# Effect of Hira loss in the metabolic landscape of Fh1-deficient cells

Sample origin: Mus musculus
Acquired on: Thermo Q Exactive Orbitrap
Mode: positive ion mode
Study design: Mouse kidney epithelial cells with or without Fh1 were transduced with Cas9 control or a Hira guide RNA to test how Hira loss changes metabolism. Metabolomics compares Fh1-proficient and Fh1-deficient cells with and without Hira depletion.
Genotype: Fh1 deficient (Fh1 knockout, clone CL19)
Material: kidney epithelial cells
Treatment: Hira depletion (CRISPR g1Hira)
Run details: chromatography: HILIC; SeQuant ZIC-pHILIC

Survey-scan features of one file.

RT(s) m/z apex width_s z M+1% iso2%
765 308.196 2.2e5 5 - - -
766 383.217 2.1e6 322 - - -
766 212.109 1.3e6 179 - - -
766 529.986 4.2e5 17 - - -
766 719.089 3.9e5 20 1 19 -
766 744.081 3.2e5 12 - - -
766 125.107 3.1e5 10 - - -
766 510.007 2.9e5 20 - - -
766 218.102 2.8e5 42 - - -
766 372.545 2.8e5 9 - - -
766 239.148 2.2e5 13 - - -
767 570.998 3.2e5 17 - - -
767 335.090 2.7e5 8 - - -
767 188.092 2.4e5 7 - - -
767 305.097 2.3e5 5 - - -
768 212.115 4.8e5 34 - - -
768 348.028 2.6e5 13 - - -
768 139.015 2.1e5 14 - - -
770 98.983 6.6e5 15 - - -
770 401.247 5.3e5 322 - - -
770 196.080 4.1e5 65 - - -
770 253.179 3.0e5 12 - - -
770 336.180 2.6e5 35 - - -
770 199.108 2.6e5 10 - - -
770 406.202 2.4e5 19 - - -
771 559.157 4.7e5 34 - - -
771 358.876 2.3e5 6 - - -
772 180.102 3.2e5 20 - - -
773 137.071 1.6e6 4 - - -
773 212.075 5.0e5 19 - - -
773 224.185 2.2e5 12 - - -
774 577.908 2.5e5 14 - - -
775 394.188 2.6e5 35 - - -
775 165.102 2.2e5 12 - - -
775 112.076 2.2e5 11 - - -
777 188.115 2.1e6 7 2 12 -
777 125.071 1.8e6 241 1 10 -
777 375.223 6.3e5 9 - - -
777 404.025 3.2e5 14 - - -
778 260.020 3.1e5 9 - - -
778 148.080 2.4e5 9 - - -
779 449.125 6.0e5 8 - - -
779 137.063 3.3e5 13 - - -
779 406.189 2.3e5 15 - - -
780 127.086 3.1e5 49 - - -
780 258.153 3.0e5 14 - - -
782 88.076 1.7e6 6 - - -
782 300.201 2.3e5 10 - - -
782 590.088 2.1e5 7 - - -
784 213.094 1.8e6 33 - - -
784 138.068 1.2e6 6 - - -
784 444.031 4.4e5 8 - - -
784 226.107 3.9e5 63 - - -
784 232.118 2.7e5 22 - - -
784 202.180 2.5e5 27 - - -
785 137.065 1.4e6 6 - - -
785 613.158 1.3e6 9 1 24 -
785 137.075 1.1e6 14 - - -
785 384.221 5.4e5 107 - - -
785 215.023 2.7e5 8 - - -
785 300.645 2.6e5 15 - - -
785 223.096 2.6e5 27 - - -
786 100.112 5.2e5 121 - - -
786 212.117 4.5e5 15 - - -
786 348.158 4.1e5 13 - - -
786 212.075 3.4e5 16 - - -
786 261.242 2.4e5 12 - - -
786 94.065 2.1e5 28 - - -
787 88.076 1.7e6 6 - - -
787 257.149 1.5e6 312 - - -
787 307.083 8.9e5 10 2 29 -
787 277.102 4.2e5 8 - - -
787 110.060 2.4e5 5 - - -
787 212.062 2.1e5 13 - - -
788 90.091 1.9e6 24 - - -
788 214.646 9.0e5 10 2 26 -
788 365.206 5.7e5 178 - - -
788 391.284 3.9e5 213 - - -
788 97.040 3.0e5 24 - - -
788 93.057 2.8e5 8 - - -
788 331.201 2.5e5 7 - - -
789 746.097 7.9e5 8 1 25 -
789 364.202 6.9e5 8 2 39 -
789 714.472 4.7e5 7 2 70 -
791 779.426 4.0e5 8 - - -
791 158.096 2.1e5 9 - - -
792 369.249 2.2e6 13 1 23 -
792 185.128 1.6e6 10 2 21 -
792 188.958 2.8e5 14 - - -
792 228.195 2.1e5 15 - - -
793 263.087 2.3e6 8 1 10 -
793 779.607 6.3e5 9 - - -
793 474.174 2.6e5 8 - - -
794 245.076 4.5e5 8 - - -
794 180.159 3.4e5 6 - - -
794 86.071 3.0e5 53 - - -
794 262.143 2.5e5 42 - - -
795 179.128 2.0e6 12 2 17 -
795 98.984 5.4e5 17 - - -
795 212.071 2.6e5 8 - - -
796 249.071 6.1e5 8 - - -
799 617.821 4.7e5 11 - - -
800 90.091 1.7e6 26 - - -
801 714.473 5.0e5 6 - - -
801 779.790 4.9e5 15 - - -
801 358.875 2.4e5 13 - - -
801 242.158 2.1e5 26 - - -
802 714.892 7.3e5 9 - - -
802 659.668 3.4e5 16 - - -
803 659.822 3.7e5 9 - - -
805 714.974 6.3e5 19 - - -
805 98.984 5.3e5 18 - - -
805 618.573 2.1e5 12 - - -
806 714.557 1.1e6 12 - - -
807 857.568 2.7e5 7 - - -
809 823.424 2.6e5 7 - - -
809 444.031 2.5e5 20 - - -
809 105.066 2.2e5 14 - - -
810 502.002 7.5e5 32 - - -
810 779.699 5.9e5 20 - - -
810 779.331 4.9e5 8 - - -
810 142.086 4.3e5 205 - - -
810 180.086 2.7e5 106 - - -
812 79.021 1.9e6 5 - - -
812 714.724 9.3e5 35 - - -
812 306.075 2.9e5 15 - - -
813 243.158 1.2e6 13 2 25 -
813 198.113 2.5e5 47 - - -
814 779.882 3.7e5 6 - - -
814 857.368 2.5e5 13 - - -
815 261.159 2.5e5 47 - - -
816 714.641 9.9e5 36 - - -
816 831.027 3.5e5 8 - - -
816 232.117 2.8e5 20 - - -
816 857.467 2.7e5 8 - - -
817 484.975 4.0e5 25 - - -
817 288.144 3.7e5 191 - - -
817 360.047 2.6e5 23 - - -
817 289.139 2.3e5 19 - - -
819 715.059 4.9e5 8 - - -
819 830.946 4.2e5 11 - - -
819 220.182 2.5e5 5 - - -
820 112.076 2.4e5 32 - - -
822 779.516 5.8e5 11 - - -
822 659.823 3.0e5 13 - - -
822 243.137 2.9e5 21 - - -
823 212.081 1.1e6 28 - - -
823 714.390 3.7e5 9 - - -
824 136.062 8.8e5 168 - - -
824 98.983 6.6e5 60 - - -
824 659.746 4.2e5 11 - - -
826 714.808 1.0e6 15 - - -
826 831.026 4.5e5 13 - - -
826 660.133 2.8e5 5 - - -
827 79.021 2.4e6 19 - - -
827 88.076 1.9e6 39 - - -
827 779.608 5.5e5 29 - - -
827 122.081 3.2e5 23 - - -
827 195.122 3.1e5 32 - - -
827 857.268 2.6e5 18 - - -
828 714.891 1.1e6 5 - - -
828 706.510 4.5e5 27 - - -
829 706.224 9.3e5 64 - - -
829 779.699 6.8e5 6 - - -
829 659.977 3.5e5 7 - - -
829 212.070 2.7e5 28 - - -
830 617.822 1.4e6 11 - - -
830 372.216 5.3e5 13 - - -
830 218.102 2.9e5 85 - - -
830 618.573 2.4e5 14 - - -
832 831.277 5.4e5 6 - - -
833 213.094 1.4e6 29 - - -
833 618.448 5.1e5 11 - - -
833 823.593 4.2e5 11 - - -
833 166.086 3.1e5 95 - - -
833 212.121 2.4e5 47 - - -
833 188.175 2.2e5 32 - - -
834 144.102 1.0e6 13 - - -
834 779.516 8.2e5 7 - - -
834 617.696 6.7e5 18 - - -
834 464.081 5.6e5 8 - - -
834 706.654 4.6e5 18 - - -
834 98.983 4.0e5 9 - - -
834 779.789 3.7e5 7 - - -
834 715.059 3.6e5 11 - - -
834 133.097 3.2e5 13 - - -
834 285.181 2.5e5 9 - - -
835 635.189 1.4e6 7 1 28 -
835 114.091 1.3e6 91 - - -
835 74.060 1.2e6 193 - - -
835 86.060 9.0e5 254 - - -
835 100.076 4.4e5 16 - - -
835 823.426 3.3e5 15 - - -
835 155.081 3.2e5 5 - - -
835 183.078 3.0e5 65 - - -
835 91.054 3.0e5 21 - - -
835 86.096 3.0e5 19 - - -
835 486.280 2.3e5 37 - - -
835 336.147 2.1e5 13 - - -
836 446.083 5.1e5 8 - - -
836 207.065 2.1e5 14 - - -
837 618.322 7.8e5 16 - - -
837 714.473 6.2e5 35 - - -
839 618.197 1.2e6 27 - - -
839 857.367 2.3e5 7 - - -
841 706.367 8.5e5 57 - - -
841 428.275 4.2e5 66 - - -
841 99.055 3.0e5 49 - - -
841 173.092 2.7e5 19 - - -
841 823.927 2.4e5 25 - - -
842 618.072 1.4e6 30 - - -
842 779.424 4.8e5 14 - - -
842 250.988 2.1e5 8 - - -
843 358.049 2.4e5 15 - - -
846 250.038 2.3e5 9 - - -
847 187.107 9.4e5 330 - - -
847 246.134 2.7e5 21 - - -
847 714.391 2.5e5 8 - - -
849 598.067 1.2e6 9 1 19 -
849 618.448 4.7e5 12 - - -
849 405.009 4.4e5 8 - - -
849 432.256 4.0e5 12 - - -
849 705.794 3.9e5 34 - - -
849 422.035 3.0e5 9 - - -
849 603.022 2.9e5 8 - - -
850 216.631 2.4e6 12 2 18 -
850 212.087 1.9e6 150 - - -
850 705.938 9.0e5 15 - - -
850 617.696 5.6e5 42 - - -
850 779.699 2.7e5 13 - - -
851 706.081 1.2e6 41 - - -
851 123.594 6.7e5 9 - - -
851 831.194 4.2e5 8 - - -
851 714.975 3.8e5 8 - - -
851 212.127 2.6e5 20 - - -
851 84.044 2.5e5 19 - - -
853 313.175 5.5e5 297 - - -
854 830.943 6.1e5 18 - - -
854 370.233 3.4e5 19 - - -
855 714.725 6.0e5 9 - - -
855 170.081 2.4e5 43 - - -
855 151.032 2.1e5 35 - - -
857 823.424 3.7e5 5 - - -
857 824.094 2.4e5 16 - - -
860 620.196 2.4e5 5 - - -
861 136.112 1.7e6 293 - - -
861 157.170 9.6e5 254 - - -
861 156.138 3.2e5 50 - - -
861 830.777 3.1e5 14 - - -
861 779.516 2.8e5 25 - - -
862 88.076 2.3e6 16 - - -
862 92.071 6.4e5 205 - - -
862 767.332 3.8e5 8 - - -
862 151.050 2.4e5 5 - - -
862 100.039 2.4e5 12 - - -
862 86.096 2.3e5 20 - - -
862 91.054 2.2e5 18 - - -
863 714.472 3.3e5 16 - - -
864 831.361 3.3e5 25 - - -
865 617.947 1.4e6 70 - - -
867 213.094 1.2e6 7 - - -
867 414.259 4.5e5 22 - - -
867 172.097 2.9e5 84 - - -
867 275.258 2.6e5 104 - - -
870 79.021 2.1e6 8 - - -
870 405.199 4.5e5 46 - - -
871 270.148 2.3e6 46 - - -
871 137.071 1.8e6 5 - - -
871 246.181 1.5e6 5 - - -
871 98.983 5.7e5 9 - - -
871 212.075 5.2e5 39 - - -
871 714.891 4.2e5 15 - - -
871 142.948 3.2e5 41 - - -
871 618.573 2.9e5 15 - - -
871 120.102 2.6e5 56 - - -
871 258.153 2.2e5 23 - - -
872 830.860 4.8e5 22 - - -
872 455.080 4.6e5 9 - - -
874 823.759 3.0e5 19 - - -
875 831.026 4.6e5 7 - - -
877 230.634 3.0e5 9 - - -
878 714.556 4.3e5 8 3 100 -
879 169.094 4.1e5 15 - - -
879 823.927 2.9e5 15 - - -
879 446.167 2.2e5 13 - - -
881 148.116 2.3e6 13 1 15 -
881 89.107 5.2e5 20 - - -
881 830.776 3.5e5 7 2 146 -
881 271.151 2.1e5 13 - - -
882 315.158 2.1e6 111 1 12 -
882 84.081 8.4e5 18 - - -
882 300.194 6.6e5 14 - - -
882 340.189 3.0e5 11 - - -
882 619.946 3.0e5 27 - - -
883 213.094 1.6e6 13 - - -
883 382.200 9.6e5 67 1 17 -
883 831.195 5.1e5 16 - - -
883 399.144 4.9e5 27 - - -
884 129.102 8.1e5 13 - - -
884 705.794 4.9e5 15 - - -
884 831.111 4.6e5 25 - - -
884 148.110 2.9e5 9 - - -
884 710.219 2.4e5 9 - - -
885 98.983 5.5e5 22 - - -
886 88.076 2.2e6 18 - - -
886 128.070 6.0e5 108 - - -
886 102.091 3.7e5 47 - - -
886 360.914 2.8e5 6 - - -
886 212.176 2.2e5 21 - - -
888 291.640 3.9e5 14 - - -
888 285.147 2.7e5 23 - - -
889 377.941 3.9e5 14 - - -
889 240.142 2.3e5 18 - - -
889 202.108 2.3e5 8 - - -
890 618.448 3.5e5 7 - - -
892 88.076 2.1e6 9 - - -
892 120.065 9.5e5 102 - - -
892 830.945 3.8e5 9 - - -
892 212.130 3.1e5 6 - - -
892 388.253 3.0e5 64 - - -
892 767.180 2.3e5 11 - - -
892 190.050 2.1e5 28 - - -
894 300.645 4.3e5 54 - - -
894 177.054 3.8e5 116 - - -
894 344.227 2.6e5 14 - - -
894 145.985 2.1e5 11 - - -
896 109.076 3.8e5 134 - - -
896 714.557 2.7e5 9 - - -
897 618.323 6.5e5 8 - - -
897 219.174 5.6e5 313 - - -
897 779.516 2.4e5 6 - - -
897 212.069 2.2e5 11 - - -
899 213.094 1.4e6 33 - - -
899 70.065 2.8e5 6 - - -
899 706.655 2.5e5 13 - - -
899 234.133 2.1e5 15 - - -
901 344.034 8.7e5 290 - - -
901 831.026 4.4e5 15 - - -
901 368.195 4.1e5 11 - - -
902 88.076 2.4e6 6 - - -
902 116.071 8.3e5 18 - - -
902 597.293 4.8e5 9 - - -
902 212.060 4.6e5 18 - - -
902 618.448 3.9e5 18 - - -
902 767.026 3.1e5 12 - - -
902 91.054 2.5e5 14 - - -
903 158.092 8.4e5 14 - - -
903 197.101 4.0e5 12 - - -
903 295.077 2.2e5 12 - - -
904 706.367 6.2e5 7 - - -
904 175.108 3.8e5 23 - - -
904 212.013 2.1e5 28 - - -
905 130.097 1.0e6 15 - - -
905 175.130 3.7e5 12 - - -
906 90.091 2.4e6 80 - - -
906 252.163 1.9e6 14 2 33 -
906 114.091 1.6e6 95 1 5 -
906 118.086 1.3e6 98 - - -
906 175.128 8.8e5 14 - - -
906 113.090 5.6e5 165 - - -
906 135.101 4.7e5 33 - - -
906 101.060 3.5e5 12 - - -
906 174.992 3.3e5 117 - - -
906 99.055 3.0e5 21 - - -
906 275.258 2.9e5 6 - - -
906 831.277 2.9e5 11 - - -
906 102.055 2.6e5 23 - - -
906 137.115 2.5e5 11 - - -
906 170.081 2.3e5 6 - - -
906 156.102 2.3e5 9 - - -
908 127.098 4.7e5 27 - - -
908 823.593 2.8e5 13 - - -
908 432.280 2.1e5 22 - - -
909 619.946 2.5e5 8 - - -
910 106.086 2.1e5 9 - - -
911 189.134 2.1e6 13 1 9 -
912 400.223 2.5e5 11 - - -
912 277.199 2.4e5 21 - - -
913 172.097 3.3e5 67 - - -
913 709.789 2.9e5 20 - - -
913 714.891 2.8e5 14 - - -
916 88.076 1.9e6 12 1 4 -
918 257.152 6.0e5 18 - - -
918 242.158 2.3e5 11 - - -
919 710.219 3.2e5 15 - - -
923 309.094 3.0e5 37 - - -
924 360.047 3.5e5 13 - - -
925 212.075 2.9e5 11 - - -
925 617.694 2.7e5 6 - - -
926 709.932 3.9e5 12 - - -
926 486.280 2.4e5 9 - - -
927 709.789 2.5e5 13 - - -
929 830.941 3.6e5 5 - - -
929 86.096 2.3e5 35 - - -
931 88.076 1.8e6 15 - - -
931 212.115 3.2e5 59 - - -
931 212.128 3.0e5 47 - - -
931 830.860 2.7e5 11 - - -
932 831.278 3.7e5 7 - - -
932 262.143 2.1e5 35 - - -
